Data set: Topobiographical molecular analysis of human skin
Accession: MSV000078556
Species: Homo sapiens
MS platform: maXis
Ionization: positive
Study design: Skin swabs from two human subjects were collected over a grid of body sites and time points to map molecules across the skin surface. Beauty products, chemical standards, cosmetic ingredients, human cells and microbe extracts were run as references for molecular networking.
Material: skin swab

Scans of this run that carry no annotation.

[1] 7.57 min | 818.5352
#                 m/z               RelativeIntensity
=====================================================
1                 133.0825          31
2                 703.4992          45
3                 716.5546          32
4                 717.5554          63
5                 718.5600          56
6                 721.5066          999
7                 722.5116          348
8                 723.5138          123
9                 735.3890          75
10                743.5591          29

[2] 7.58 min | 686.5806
#                 m/z               RelativeIntensity
=====================================================
1                 133.0835          99
2                 177.1105          101
3                 343.3193          79
4                 571.4114          79
5                 589.4299          999
6                 590.4319          298
7                 591.4362          97
8                 605.4034          75
9                 669.5091          244
10                670.5197          119

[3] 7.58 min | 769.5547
#                 m/z               RelativeIntensity
=====================================================
1                 161.1183          41
2                 546.4019          44
3                 656.5074          62
4                 672.5263          999
5                 673.5287          296
6                 674.5295          70
7                 675.3948          39
8                 677.4813          889
9                 678.4753          45
10                753.0411          36

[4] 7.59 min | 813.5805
#                 m/z               RelativeIntensity
=====================================================
1                 155.1805          53
2                 173.1190          149
3                 245.1696          76
4                 339.2818          57
5                 716.5510          999
6                 717.5543          523
7                 718.5627          97
8                 719.5602          50
9                 721.5060          829
10                722.5123          75

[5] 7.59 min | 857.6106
#                 m/z               RelativeIntensity
=====================================================
1                 383.3159          76
2                 441.2264          158
3                 442.2302          78
4                 459.1998          64
5                 757.5271          68
6                 760.5773          999
7                 761.5798          470
8                 762.5882          92
9                 765.5319          651
10                766.5403          98

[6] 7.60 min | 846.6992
#                 m/z               RelativeIntensity
=====================================================
1                 173.1540          999
2                 175.1301          350
3                 231.1973          674
4                 339.2892          524
5                 419.2437          886
6                 435.2025          312
7                 441.2230          337
8                 485.2541          343
9                 751.5004          306
10                829.6205          325

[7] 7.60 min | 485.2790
#                 m/z               RelativeIntensity
=====================================================
1                 133.0825          492
2                 142.9374          919
3                 157.1208          396
4                 329.1916          698
5                 405.2900          555
6                 406.3540          428
7                 441.2240          650
8                 442.2245          999
9                 443.2309          428
10                483.3824          412

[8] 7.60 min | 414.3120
#                 m/z               RelativeIntensity
=====================================================
1                 107.0703          999
2                 117.0898          79
3                 187.0287          384
4                 212.2457          79
5                 310.1608          115
6                 317.3068          772
7                 318.3100          289
8                 334.3301          95
9                 373.1903          76
10                397.2611          128

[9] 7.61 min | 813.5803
#                 m/z               RelativeIntensity
=====================================================
1                 107.0718          188
2                 334.3292          278
3                 339.2857          343
4                 340.2865          196
5                 419.2412          211
6                 441.2273          378
7                 485.2506          185
8                 716.5503          999
9                 717.5516          483
10                721.5028          478

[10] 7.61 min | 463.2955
#                 m/z               RelativeIntensity
=====================================================
1                 215.1298          32
2                 339.2863          376
3                 340.2895          53
4                 361.3299          25
5                 383.3125          999
6                 384.3164          221
7                 416.7801          25
8                 419.2424          76
9                 420.2469          49
10                449.3852          25

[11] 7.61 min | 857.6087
#                 m/z               RelativeIntensity
=====================================================
1                 340.2965          95
2                 383.3029          71
3                 441.2260          999
4                 442.2299          323
5                 443.2258          116
6                 760.5742          814
7                 761.5842          296
8                 765.5272          116
9                 853.6188          122
10                855.4493          77

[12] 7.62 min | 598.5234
#                 m/z               RelativeIntensity
=====================================================
1                 133.0853          219
2                 177.1088          184
3                 221.1368          134
4                 255.2654          114
5                 299.2952          238
6                 343.3259          108
7                 371.2267          207
8                 581.4595          999
9                 582.4679          440
10                583.4713          132

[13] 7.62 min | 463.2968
#                 m/z               RelativeIntensity
=====================================================
1                 339.2872          504
2                 340.2921          140
3                 383.3127          999
4                 383.3676          40
5                 384.3148          151
6                 385.3178          44
7                 419.2432          134
8                 420.2464          79
9                 421.2457          32
10                425.3181          27

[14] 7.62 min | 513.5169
#                 m/z               RelativeIntensity
=====================================================
1                 95.0859           92
2                 97.0999           61
3                 109.1012          120
4                 123.1165          111
5                 221.2244          73
6                 239.2365          999
7                 240.2408          203
8                 257.2470          717
9                 258.2513          187
10                275.2593          198

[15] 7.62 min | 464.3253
#                 m/z               RelativeIntensity
=====================================================
1                 286.2540          36
2                 339.2864          803
3                 340.2901          126
4                 383.3129          999
5                 384.3166          337
6                 385.3208          75
7                 419.2444          274
8                 420.2414          36
9                 421.2352          69
10                443.3415          33

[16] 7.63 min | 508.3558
#                 m/z               RelativeIntensity
=====================================================
1                 95.0856           250
2                 339.2851          521
3                 383.3116          999
4                 384.3176          271
5                 419.2436          244
6                 427.3432          608
7                 441.2308          261
8                 463.2694          662
9                 464.2711          266
10                493.4124          255

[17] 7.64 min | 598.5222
#                 m/z               RelativeIntensity
=====================================================
1                 133.0850          349
2                 177.1100          171
3                 221.1373          142
4                 299.2922          135
5                 301.2085          160
6                 371.2276          179
7                 372.2334          122
8                 581.4619          999
9                 582.4593          383
10                592.9292          197

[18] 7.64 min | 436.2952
#                 m/z               RelativeIntensity
=====================================================
1                 145.0979          39
2                 339.2874          999
3                 340.2892          199
4                 341.2970          39
5                 349.1975          44
6                 354.2052          37
7                 367.1979          36
8                 372.2046          71
9                 419.2437          157
10                420.2508          39

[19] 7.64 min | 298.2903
#                 m/z               RelativeIntensity
=====================================================
1                 95.0846           45
2                 103.0749          55
3                 109.1021          99
4                 117.0898          52
5                 239.2352          146
6                 257.2482          999
7                 258.2496          160
8                 259.2508          49
9                 275.2582          190
10                276.2613          61

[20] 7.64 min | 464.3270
#                 m/z               RelativeIntensity
=====================================================
1                 134.0890          65
2                 239.1494          348
3                 339.2866          999
4                 339.7137          62
5                 340.2899          246
6                 383.3133          736
7                 384.3190          181
8                 419.2444          211
9                 420.2460          109
10                449.3867          114

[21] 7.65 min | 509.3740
#                 m/z               RelativeIntensity
=====================================================
1                 177.1123          150
2                 203.1774          120
3                 283.1743          238
4                 383.3162          185
5                 406.2378          150
6                 427.3399          130
7                 441.2289          156
8                 463.2688          133
9                 493.4099          999
10                494.4126          348

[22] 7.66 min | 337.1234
#                 m/z               RelativeIntensity
=====================================================
1                 96.0886           959
2                 123.1160          799
3                 147.1127          999
4                 299.2649          759
5                 313.2083          639
6                 314.3037          919
7                 321.3071          959

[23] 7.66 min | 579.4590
#                 m/z               RelativeIntensity
=====================================================
1                 133.0824          270
2                 135.1062          239
3                 206.0441          250
4                 207.1385          250
5                 225.1158          270
6                 442.2236          302
7                 570.9080          999
8                 571.4218          604
9                 571.9108          312
10                577.4157          323

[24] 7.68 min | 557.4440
#                 m/z               RelativeIntensity
=====================================================
1                 133.0855          473
2                 371.1021          488
3                 372.0998          526
4                 373.0992          534
5                 548.9001          999
6                 549.4016          884
7                 549.4734          343
8                 549.9051          358
9                 554.4570          351
10                555.4668          427

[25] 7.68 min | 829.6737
#                 m/z               RelativeIntensity
=====================================================
1                 115.1115          330
2                 117.0924          216
3                 159.1358          146
4                 173.1539          999
5                 231.1951          257
6                 232.1971          108
7                 233.1745          123
8                 339.2867          118
9                 347.2708          148
10                419.2418          164

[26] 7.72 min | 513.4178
#                 m/z               RelativeIntensity
=====================================================
1                 133.0845          228
2                 392.7478          124
3                 395.2133          156
4                 504.8720          999
5                 505.3753          615
6                 505.8778          348
7                 506.3756          185
8                 507.3513          722
9                 507.8492          331
10                508.3483          128

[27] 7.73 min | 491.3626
#                 m/z               RelativeIntensity
=====================================================
1                 117.0897          333
2                 119.0885          418
3                 133.0849          999
4                 151.0977          307
5                 199.1234          427
6                 362.2216          376
7                 371.2322          324
8                 373.2139          376
9                 482.8578          367
10                483.3627          563

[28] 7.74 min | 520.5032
#                 m/z               RelativeIntensity
=====================================================
1                 133.0860          265
2                 227.1268          398
3                 245.1370          418
4                 254.2491          326
5                 272.2589          449
6                 273.2664          418
7                 292.2554          316
8                 484.3751          306
9                 518.3395          999
10                518.8384          703

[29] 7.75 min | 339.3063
#                 m/z               RelativeIntensity
=====================================================
1                 169.1580          54
2                 189.0061          67
3                 232.8353          52
4                 237.1079          59
5                 277.1777          49
6                 322.2415          62
7                 337.0439          49
8                 337.1030          999
9                 337.2119          54
10                337.2849          57

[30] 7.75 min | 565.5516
#                 m/z               RelativeIntensity
=====================================================
1                 123.1166          92
2                 213.1843          76
3                 227.1978          73
4                 247.2413          233
5                 265.2524          999
6                 266.2567          187
7                 283.2632          603
8                 284.2656          138
9                 529.4933          74
10                547.5045          127

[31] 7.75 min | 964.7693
#                 m/z               RelativeIntensity
=====================================================
1                 113.0591          749
2                 221.1600          610
3                 329.0474          583
4                 353.2130          888
5                 397.1846          666
6                 529.2763          583
7                 559.4308          860
8                 592.4496          583
9                 947.6831          999
10                962.6662          610

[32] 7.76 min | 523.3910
#                 m/z               RelativeIntensity
=====================================================
1                 224.2486          275
2                 254.2478          255
3                 272.2563          321
4                 309.2800          326
5                 426.3360          199
6                 485.2494          372
7                 520.4730          999
8                 521.2111          331
9                 521.3500          183
10                521.4769          887

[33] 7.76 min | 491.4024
#                 m/z               RelativeIntensity
=====================================================
1                 133.0859          224
2                 370.7376          210
3                 371.2386          141
4                 474.3465          196
5                 482.8604          999
6                 483.3622          488
7                 483.8621          178
8                 484.3650          319
9                 485.3351          246
10                485.8386          196

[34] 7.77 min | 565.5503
#                 m/z               RelativeIntensity
=====================================================
1                 107.0841          109
2                 151.1459          99
3                 157.1208          95
4                 199.1664          93
5                 213.1837          101
6                 247.2421          269
7                 265.2512          999
8                 266.2542          225
9                 283.2624          542
10                284.2674          172

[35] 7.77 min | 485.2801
#                 m/z               RelativeIntensity
=====================================================
1                 133.0855          365
2                 142.9374          301
3                 195.1219          848
4                 215.1321          254
5                 362.2239          365
6                 405.3524          349
7                 451.3328          222
8                 482.3625          428
9                 483.3288          230
10                483.3824          999

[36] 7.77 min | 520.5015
#                 m/z               RelativeIntensity
=====================================================
1                 227.1255          999
2                 245.1387          569
3                 272.2530          687
4                 309.2783          892
5                 310.2794          354
6                 313.2772          365
7                 314.2758          397
8                 443.3165          333
9                 444.3215          311
10                503.3974          602

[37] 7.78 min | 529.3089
#                 m/z               RelativeIntensity
=====================================================
1                 142.9372          999
2                 166.0589          278
3                 241.1538          278
4                 381.3003          455
5                 410.3514          291
6                 425.3240          392
7                 449.3266          417
8                 450.4139          531
9                 452.4126          291
10                465.3122          329

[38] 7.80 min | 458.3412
#                 m/z               RelativeIntensity
=====================================================
1                 133.0862          20
2                 151.0960          347
3                 231.0514          34
4                 273.2835          23
5                 313.2741          36
6                 361.3315          999
7                 362.3337          216
8                 363.3380          68
9                 378.3558          63
10                425.3235          38

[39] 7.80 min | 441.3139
#                 m/z               RelativeIntensity
=====================================================
1                 133.0860          221
2                 151.0969          657
3                 152.0997          80
4                 166.0845          63
5                 299.2961          98
6                 300.2943          60
7                 313.2715          63
8                 361.3320          999
9                 362.3358          230
10                363.3342          114

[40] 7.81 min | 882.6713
#                 m/z               RelativeIntensity
=====================================================
1                 142.9372          117
2                 397.2715          100
3                 425.3225          121
4                 485.2506          999
5                 486.2531          441
6                 487.2693          114
7                 529.2738          114
8                 574.2936          117
9                 878.6726          281
10                879.6664          338

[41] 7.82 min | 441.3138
#                 m/z               RelativeIntensity
=====================================================
1                 111.1190          42
2                 121.1013          42
3                 133.0863          190
4                 151.0960          697
5                 152.0983          103
6                 221.1332          50
7                 299.2906          85
8                 361.3319          999
9                 362.3359          154
10                363.3353          52

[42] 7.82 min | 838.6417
#                 m/z               RelativeIntensity
=====================================================
1                 351.2090          112
2                 383.3160          274
3                 479.2358          178
4                 485.2518          978
5                 486.2555          220
6                 817.6126          141
7                 834.6420          999
8                 835.6456          605
9                 836.0456          133
10                836.6475          253

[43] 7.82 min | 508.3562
#                 m/z               RelativeIntensity
=====================================================
1                 240.8110          67
2                 284.1820          55
3                 383.3127          999
4                 384.3174          288
5                 385.3239          69
6                 427.3376          676
7                 428.3446          263
8                 463.2708          799
9                 464.2702          166
10                485.8188          74

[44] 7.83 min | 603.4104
#                 m/z               RelativeIntensity
=====================================================
1                 141.1127          144
2                 383.3120          999
3                 384.3145          106
4                 424.3372          273
5                 425.3453          122
6                 463.2697          703
7                 464.2728          201
8                 533.3142          410
9                 535.3239          144
10                574.3465          186

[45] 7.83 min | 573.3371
#                 m/z               RelativeIntensity
=====================================================
1                 116.0850          448
2                 142.9382          999
3                 167.0724          489
4                 171.1365          551
5                 391.1962          571
6                 485.2500          673
7                 497.1960          489
8                 518.9774          551
9                 529.2764          999
10                531.8650          469

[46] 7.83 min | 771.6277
#                 m/z               RelativeIntensity
=====================================================
1                 125.1316          357
2                 133.0862          946
3                 135.0992          258
4                 177.1127          999
5                 221.1378          543
6                 309.1910          298
7                 313.3102          801
8                 314.3196          298
9                 357.3362          390
10                397.2421          364

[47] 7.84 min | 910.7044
#                 m/z               RelativeIntensity
=====================================================
1                 117.0897          258
2                 173.1553          326
3                 361.3299          353
4                 378.3564          353
5                 458.3140          455
6                 485.2525          795
7                 486.2551          333
8                 906.7009          999
9                 907.6982          706
10                908.7145          476

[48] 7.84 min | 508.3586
#                 m/z               RelativeIntensity
=====================================================
1                 109.0615          87
2                 232.1257          90
3                 383.3138          999
4                 384.3164          209
5                 385.3068          115
6                 427.3415          707
7                 428.3372          188
8                 456.3452          90
9                 463.2690          602
10                464.2727          155

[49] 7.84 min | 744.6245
#                 m/z               RelativeIntensity
=====================================================
1                 133.0841          168
2                 173.1529          334
3                 177.1125          267
4                 214.1561          181
5                 313.3118          279
6                 503.3080          193
7                 647.4730          389
8                 727.5573          999
9                 728.5605          475
10                729.5640          187

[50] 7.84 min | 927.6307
#                 m/z               RelativeIntensity
=====================================================
1                 142.9382          62
2                 383.3105          126
3                 384.3196          61
4                 485.2528          999
5                 486.2544          280
6                 487.2499          135
7                 845.5726          210
8                 846.5825          107
9                 847.5684          62
10                924.0212          73

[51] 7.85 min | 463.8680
#                 m/z               RelativeIntensity
=====================================================
1                 115.1111          83
2                 173.1527          83
3                 214.1560          70
4                 243.1765          70
5                 383.3131          999
6                 384.3160          258
7                 452.8473          61
8                 453.3504          64
9                 455.3272          243
10                455.8286          73

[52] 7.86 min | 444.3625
#                 m/z               RelativeIntensity
=====================================================
1                 115.1123          233
2                 117.0922          262
3                 151.0972          216
4                 173.1544          546
5                 175.1329          406
6                 231.1938          245
7                 233.1731          474
8                 234.1777          254
9                 361.3323          999
10                362.3343          542

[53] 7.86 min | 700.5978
#                 m/z               RelativeIntensity
=====================================================
1                 133.0869          272
2                 179.0415          239
3                 265.1577          248
4                 313.3092          256
5                 314.3142          297
6                 337.1042          305
7                 357.3383          347
8                 397.2589          223
9                 683.5270          999
10                684.5327          834

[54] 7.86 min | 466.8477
#                 m/z               RelativeIntensity
=====================================================
1                 173.1549          354
2                 243.1731          369
3                 272.2019          354
4                 383.3112          512
5                 384.3167          999
6                 385.3151          415
7                 455.8257          548
8                 463.8413          400
9                 464.2666          564
10                464.3402          451

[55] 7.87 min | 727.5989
#                 m/z               RelativeIntensity
=====================================================
1                 133.0852          923
2                 177.1121          999
3                 221.1373          346
4                 265.1653          593
5                 313.3080          482
6                 357.3337          426
7                 358.3423          350
8                 397.2473          382
9                 503.3055          326
10                639.5079          271

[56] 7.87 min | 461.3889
#                 m/z               RelativeIntensity
=====================================================
1                 115.1112          255
2                 173.1530          301
3                 361.3321          449
4                 362.3355          355
5                 383.3141          999
6                 384.3153          391
7                 452.8501          561
8                 453.3516          421
9                 455.3290          319
10                455.8308          211

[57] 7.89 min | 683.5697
#                 m/z               RelativeIntensity
=====================================================
1                 133.0858          999
2                 177.1119          730
3                 221.1380          253
4                 265.1636          232
5                 309.1872          141
6                 313.3105          645
7                 314.3156          186
8                 327.2042          194
9                 357.3365          432
10                459.2814          402

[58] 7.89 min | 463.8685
#                 m/z               RelativeIntensity
=====================================================
1                 115.1122          208
2                 173.1534          252
3                 214.1566          138
4                 231.1887          128
5                 301.2182          147
6                 383.3120          999
7                 384.3173          248
8                 452.8497          225
9                 455.3286          398
10                455.8325          225

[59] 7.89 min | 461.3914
#                 m/z               RelativeIntensity
=====================================================
1                 173.1522          289
2                 272.1972          247
3                 361.3310          417
4                 362.3382          430
5                 378.3576          253
6                 383.3143          999
7                 384.3136          210
8                 452.8488          317
9                 453.3534          231
10                455.3289          317

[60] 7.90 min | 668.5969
#                 m/z               RelativeIntensity
=====================================================
1                 145.1224          999
2                 146.1261          139
3                 217.1805          315
4                 289.2366          340
5                 290.2401          75
6                 361.2943          110
7                 433.3501          53
8                 649.5257          214
9                 650.5328          86
10                666.5508          99
